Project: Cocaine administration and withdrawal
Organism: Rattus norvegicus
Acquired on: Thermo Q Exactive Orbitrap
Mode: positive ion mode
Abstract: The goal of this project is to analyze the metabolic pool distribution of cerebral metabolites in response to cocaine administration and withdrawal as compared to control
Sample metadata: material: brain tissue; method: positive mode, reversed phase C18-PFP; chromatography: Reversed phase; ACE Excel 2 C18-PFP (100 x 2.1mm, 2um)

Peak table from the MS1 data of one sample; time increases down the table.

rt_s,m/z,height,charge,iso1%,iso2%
116,194.4,4.3e4,-,-,-
116,436.2,3.0e4,-,-,-
116,478.9,2.6e4,-,-,-
117,429.3,8.9e4,1,22,-
117,856.3,3.3e4,1,43,-
117,257.1,1.1e5,-,-,-
117,551.1,8.2e4,1,27,-
117,385.0,6.4e4,-,-,-
117,293.2,2.9e4,-,-,-
118,551.0,7.6e4,1,29,-
118,210.1,5.5e4,-,-,-
118,227.1,3.6e4,-,-,-
118,378.5,3.1e4,1,42,-
118,536.7,9.2e4,1,19,-
118,389.1,8.3e4,1,29,30
118,504.1,5.0e4,1,36,18
118,347.7,3.7e4,-,-,-
118,353.1,3.0e4,-,-,-
118,787.8,6.9e4,-,-,-
118,542.3,3.4e4,1,32,-
118,536.0,2.9e4,-,-,-
118,252.2,2.7e4,-,-,-
119,212.1,1.0e5,-,-,-
119,195.2,9.3e4,-,-,-
119,463.7,4.8e4,-,-,-
119,226.2,4.4e4,-,-,-
119,382.3,3.7e4,-,-,-
119,448.9,6.0e4,1,23,-
119,351.5,3.1e4,-,-,-
119,682.0,3.0e4,1,47,-
119,233.2,3.0e4,-,-,-
119,189.2,4.8e4,-,-,-
119,176.1,3.7e4,-,-,-
119,281.2,2.5e4,-,-,-
120,209.2,8.9e4,-,-,-
120,219.1,4.4e4,-,-,-
120,149.1,3.6e4,-,-,-
120,264.0,3.3e4,-,-,-
120,298.1,3.3e4,-,-,-
120,467.4,3.1e4,-,-,-
120,666.9,3.7e4,1,22,-
120,327.3,3.5e4,-,-,-
120,246.2,3.5e4,-,-,-
120,155.1,3.1e4,-,-,-
120,435.5,2.8e4,-,-,-
120,315.3,2.6e4,-,-,-
121,434.8,9.6e4,-,-,-
121,532.3,6.2e4,1,39,-
121,115.2,3.4e4,-,-,-
122,251.2,3.5e4,-,-,-
122,242.2,6.4e4,-,-,-
122,492.2,4.0e4,-,-,-
122,319.1,3.7e4,-,-,-
122,350.6,3.4e4,-,-,-
122,335.1,2.8e4,-,-,-
122,320.1,2.7e4,-,-,-
122,477.2,2.5e4,-,-,-
122,280.1,3.8e4,-,-,-
122,602.1,3.0e4,1,58,-
122,363.5,2.6e4,-,-,-
123,520.0,8.7e4,1,32,-
123,237.2,4.9e4,-,-,-
123,536.6,3.2e4,-,-,-
123,422.1,3.0e4,-,-,-
123,475.2,2.9e4,-,-,-
123,519.2,2.6e4,-,-,-
123,374.4,1.1e5,-,-,-
123,373.1,4.9e4,-,-,-
124,623.2,5.8e4,-,-,-
124,714.9,5.5e4,1,41,25
124,380.2,5.3e4,-,-,-
124,184.1,4.7e4,-,-,-
124,499.4,3.6e4,-,-,-
124,433.2,2.7e4,-,-,-
124,257.1,9.1e4,-,-,-
124,385.1,5.8e4,-,-,-
124,432.1,4.1e4,-,-,-
124,179.3,3.0e4,-,-,-
124,178.2,2.7e4,-,-,-
124,203.2,6.3e4,-,-,-
124,201.1,5.7e4,-,-,-
124,427.9,5.4e4,-,-,-
124,125.1,2.9e4,-,-,-
124,429.1,2.7e4,-,-,-
124,309.2,2.5e4,-,-,-
125,231.1,4.5e4,-,-,-
125,578.1,3.6e4,-,-,-
125,264.0,3.5e4,-,-,-
125,310.2,2.6e4,-,-,-
125,212.1,9.5e4,-,-,-
125,229.0,9.4e4,-,-,-
125,232.1,6.6e4,-,-,-
125,293.1,5.5e4,-,-,-
125,213.0,4.4e4,-,-,-
125,228.2,4.1e4,-,-,-
125,233.2,4.0e4,-,-,-
125,351.4,3.3e4,-,-,-
125,230.0,3.3e4,-,-,-
126,551.0,5.1e4,1,39,-
126,598.1,3.7e4,1,24,-
